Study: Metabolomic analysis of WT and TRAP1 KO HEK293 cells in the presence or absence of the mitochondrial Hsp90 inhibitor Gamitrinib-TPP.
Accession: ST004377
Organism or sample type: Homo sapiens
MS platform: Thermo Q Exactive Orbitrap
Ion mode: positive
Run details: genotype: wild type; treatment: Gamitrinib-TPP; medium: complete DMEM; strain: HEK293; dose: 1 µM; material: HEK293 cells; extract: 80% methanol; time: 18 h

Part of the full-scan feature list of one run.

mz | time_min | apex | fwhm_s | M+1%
308.074 | 13.18 | 2.6e4 | 18 | -
290.063 | 13.18 | 2.3e4 | 17 | -
617.827 | 13.18 | 2.1e4 | 44 | -
290.269 | 13.18 | 1.8e4 | 27 | -
174.076 | 13.18 | 1.6e4 | 27 | -
278.910 | 13.20 | 3.5e4 | 34 | -
389.117 | 13.20 | 2.0e4 | 13 | -
310.095 | 13.22 | 6.8e4 | 14 | -
500.023 | 13.22 | 3.2e4 | 17 | -
265.056 | 13.22 | 2.6e4 | 30 | -
172.061 | 13.22 | 2.5e4 | 16 | -
530.012 | 13.22 | 1.8e4 | 12 | -
243.074 | 13.25 | 1.5e5 | 35 | -
190.071 | 13.25 | 1.3e5 | 17 | -
478.835 | 13.25 | 7.8e4 | 30 | -
458.861 | 13.25 | 3.3e4 | 34 | -
551.994 | 13.25 | 2.6e4 | 13 | -
379.916 | 13.25 | 2.5e4 | 55 | -
426.091 | 13.25 | 2.1e4 | 10 | -
239.149 | 13.25 | 1.9e4 | 268 | -
212.149 | 13.25 | 1.5e4 | 73 | -
274.092 | 13.27 | 8.0e4 | 14 | 12
77.527 | 13.27 | 2.5e4 | 16 | -
336.110 | 13.27 | 1.9e4 | 12 | -
388.030 | 13.27 | 1.5e4 | 10 | -
348.069 | 13.29 | 5.1e4 | 13 | -
418.843 | 13.29 | 5.1e4 | 36 | -
193.002 | 13.29 | 2.6e4 | 63 | -
572.014 | 13.29 | 1.6e4 | 9 | -
452.054 | 13.31 | 8.7e4 | 13 | 16
207.998 | 13.31 | 4.9e4 | 14 | -
396.832 | 13.31 | 2.6e4 | 30 | -
504.832 | 13.31 | 2.5e4 | 19 | -
142.050 | 13.31 | 2.3e4 | 23 | -
85.028 | 13.31 | 1.9e4 | 14 | -
111.067 | 13.31 | 1.9e4 | 185 | -
213.160 | 13.31 | 1.8e4 | 420 | -
427.095 | 13.31 | 1.5e4 | 9 | -
186.016 | 13.33 | 2.0e5 | 18 | -
380.858 | 13.33 | 1.7e5 | 31 | -
296.098 | 13.33 | 4.7e4 | 18 | -
304.906 | 13.33 | 4.2e4 | 32 | -
383.130 | 13.33 | 2.6e4 | 16 | -
644.764 | 13.33 | 2.2e4 | 22 | -
354.077 | 13.33 | 2.0e4 | 10 | -
462.850 | 13.33 | 1.8e4 | 27 | -
520.834 | 13.33 | 1.7e4 | 30 | -
480.843 | 13.33 | 1.7e4 | 19 | -
299.950 | 13.33 | 1.6e4 | 48 | -
360.883 | 13.35 | 5.6e4 | 31 | -
500.818 | 13.35 | 4.5e4 | 23 | -
410.140 | 13.35 | 2.5e4 | 18 | -
402.840 | 13.35 | 2.5e4 | 23 | -
440.825 | 13.35 | 2.0e4 | 21 | -
376.858 | 13.35 | 1.5e4 | 14 | -
159.076 | 13.38 | 9.4e4 | 17 | -
520.791 | 13.40 | 1.9e4 | 38 | -
353.119 | 13.42 | 1.5e5 | 14 | 16
303.048 | 13.42 | 6.4e4 | 26 | -
375.101 | 13.42 | 3.2e4 | 12 | -
564.798 | 13.42 | 2.8e4 | 26 | -
338.876 | 13.42 | 1.7e4 | 21 | -
323.091 | 13.44 | 5.2e4 | 16 | -
335.091 | 13.44 | 2.7e4 | 17 | -
275.258 | 13.44 | 1.6e4 | 381 | -
322.873 | 13.44 | 1.5e4 | 16 | -
343.040 | 13.46 | 2.2e4 | 19 | -
321.058 | 13.48 | 3.1e4 | 18 | -
589.044 | 13.51 | 1.5e5 | 15 | 16
611.026 | 13.51 | 3.8e4 | 14 | -
238.180 | 13.51 | 1.5e4 | 98 | -
283.019 | 13.53 | 6.9e4 | 20 | -
364.065 | 13.53 | 4.5e4 | 14 | -
665.039 | 13.53 | 2.1e4 | 14 | -
567.062 | 13.55 | 2.7e4 | 15 | -
943.863 | 13.55 | 1.9e4 | 20 | -
400.244 | 13.55 | 1.7e4 | 155 | -
537.166 | 13.55 | 1.5e4 | 209 | -
725.926 | 13.57 | 2.3e5 | 18 | 29
278.063 | 13.57 | 1.3e5 | 15 | -
260.011 | 13.57 | 3.2e4 | 18 | -
823.903 | 13.57 | 3.0e4 | 20 | -
741.904 | 13.57 | 2.8e4 | 19 | -
318.041 | 13.57 | 2.6e4 | 13 | -
610.184 | 13.57 | 2.1e4 | 93 | -
763.884 | 13.57 | 2.1e4 | 18 | -
867.868 | 13.57 | 1.8e4 | 23 | -
202.056 | 13.57 | 1.7e4 | 37 | -
185.059 | 13.57 | 1.6e4 | 18 | -
218.034 | 13.57 | 1.6e4 | 14 | -
551.954 | 13.59 | 1.4e5 | 17 | -
747.907 | 13.59 | 1.2e5 | 19 | 28
261.037 | 13.59 | 1.1e5 | 18 | -
183.062 | 13.59 | 1.1e5 | 181 | -
605.980 | 13.59 | 9.1e4 | 18 | -
649.932 | 13.59 | 8.1e4 | 18 | 32
470.144 | 13.59 | 6.5e4 | 20 | -
137.071 | 13.59 | 5.5e4 | 397 | -
243.026 | 13.59 | 5.5e4 | 15 | -
225.016 | 13.59 | 5.2e4 | 17 | -
140.002 | 13.59 | 5.1e4 | 23 | -
608.004 | 13.59 | 4.9e4 | 13 | -
586.976 | 13.59 | 4.8e4 | 17 | -
258.110 | 13.59 | 3.7e4 | 19 | -
538.083 | 13.59 | 3.5e4 | 11 | -
316.070 | 13.59 | 2.6e4 | 13 | -
228.232 | 13.59 | 2.3e4 | 384 | -
158.013 | 13.59 | 1.9e4 | 26 | -
207.005 | 13.59 | 1.8e4 | 10 | -
174.087 | 13.59 | 1.6e4 | 142 | -
127.075 | 13.59 | 1.6e4 | 63 | -
607.019 | 13.59 | 1.6e4 | 8 | -
241.049 | 13.61 | 1.2e5 | 26 | 10
589.009 | 13.61 | 9.9e4 | 15 | 19
199.039 | 13.61 | 9.5e4 | 18 | -
589.992 | 13.61 | 9.0e4 | 17 | 23
631.020 | 13.61 | 6.5e4 | 14 | 30
545.960 | 13.61 | 5.7e4 | 18 | -
567.969 | 13.61 | 3.8e4 | 22 | -
332.074 | 13.61 | 3.6e4 | 18 | -
156.102 | 13.61 | 3.5e4 | 432 | -
224.088 | 13.61 | 2.6e4 | 31 | -
643.926 | 13.61 | 2.5e4 | 17 | -
644.975 | 13.61 | 2.0e4 | 15 | -
845.890 | 13.61 | 1.7e4 | 18 | -
472.166 | 13.61 | 1.7e4 | 9 | -
437.134 | 13.61 | 1.5e4 | 11 | -
546.999 | 13.63 | 2.2e5 | 15 | 24
166.052 | 13.63 | 6.6e4 | 345 | -
507.964 | 13.63 | 4.7e4 | 15 | -
152.071 | 13.63 | 4.5e4 | 434 | -
406.013 | 13.63 | 3.8e4 | 23 | -
127.039 | 13.63 | 3.6e4 | 17 | -
553.952 | 13.63 | 2.9e4 | 15 | -
669.918 | 13.63 | 2.8e4 | 26 | -
671.914 | 13.63 | 2.1e4 | 23 | -
703.956 | 13.63 | 2.1e4 | 13 | -
567.929 | 13.63 | 1.9e4 | 18 | -
185.021 | 13.63 | 1.5e4 | 15 | -
279.093 | 13.63 | 1.5e4 | 23 | -
184.133 | 13.63 | 1.5e4 | 78 | -
507.953 | 13.63 | 1.5e4 | 13 | -
194.085 | 13.65 | 6.3e4 | 24 | -
175.144 | 13.65 | 6.2e4 | 23 | -
551.969 | 13.65 | 5.4e4 | 26 | -
552.954 | 13.65 | 3.3e4 | 15 | -
589.954 | 13.65 | 2.8e4 | 19 | -
84.057 | 13.65 | 1.6e4 | 20 | -
291.119 | 13.65 | 1.5e4 | 14 | -
200.023 | 13.67 | 3.4e4 | 26 | -
647.936 | 13.67 | 2.1e4 | 23 | -
258.170 | 13.67 | 1.5e4 | 17 | -
164.071 | 13.67 | 1.5e4 | 251 | -
424.040 | 13.67 | 1.5e4 | 14 | -
359.085 | 13.70 | 7.8e4 | 19 | 14
226.180 | 13.70 | 1.8e4 | 225 | -
240.065 | 13.70 | 1.8e4 | 17 | -
248.091 | 13.70 | 1.6e4 | 26 | -
225.135 | 13.70 | 1.5e4 | 136 | -
200.128 | 13.70 | 1.5e4 | 368 | -
137.065 | 13.72 | 7.5e4 | 31 | -
769.890 | 13.72 | 3.2e4 | 24 | -
178.123 | 13.72 | 3.2e4 | 437 | -
184.046 | 13.72 | 1.6e4 | 87 | -
426.991 | 13.74 | 1.1e5 | 18 | -
137.059 | 13.74 | 2.4e4 | 37 | -
299.085 | 13.76 | 2.0e4 | 12 | -
177.051 | 13.80 | 8.9e4 | 12 | -
134.045 | 13.80 | 5.2e4 | 13 | -
423.040 | 13.80 | 4.7e4 | 26 | -
166.107 | 13.80 | 3.0e4 | 286 | -
164.057 | 13.80 | 2.6e4 | 30 | -
246.110 | 13.80 | 2.5e4 | 38 | -
114.095 | 13.80 | 1.5e4 | 10 | -
184.108 | 13.80 | 1.4e4 | 122 | -
744.082 | 13.82 | 1.1e5 | 16 | 27
448.973 | 13.82 | 3.4e4 | 17 | -
199.033 | 13.85 | 6.2e4 | 13 | -
458.861 | 13.85 | 1.7e4 | 22 | -
586.780 | 13.85 | 1.6e4 | 13 | -
221.014 | 13.87 | 2.7e4 | 9 | -
766.064 | 13.87 | 1.4e4 | 9 | -
360.884 | 13.89 | 4.1e4 | 26 | -
304.906 | 13.89 | 2.0e4 | 18 | -
396.832 | 13.89 | 2.0e4 | 18 | -
402.840 | 13.89 | 1.9e4 | 20 | -
462.850 | 13.89 | 1.5e4 | 59 | -
382.866 | 13.91 | 4.1e4 | 21 | -
504.832 | 13.91 | 1.6e4 | 25 | -
256.899 | 13.93 | 1.9e4 | 57 | -
176.038 | 13.96 | 2.5e5 | 16 | 9
348.140 | 13.96 | 4.6e4 | 14 | -
418.843 | 13.96 | 2.4e4 | 21 | -
415.955 | 13.96 | 2.2e4 | 14 | -
102.066 | 13.96 | 1.6e4 | 255 | -
564.798 | 13.98 | 2.5e4 | 25 | -
158.027 | 13.98 | 2.4e4 | 14 | -
278.910 | 13.98 | 2.0e4 | 30 | -
331.147 | 13.98 | 2.0e4 | 25 | -
263.087 | 13.98 | 1.8e4 | 13 | -
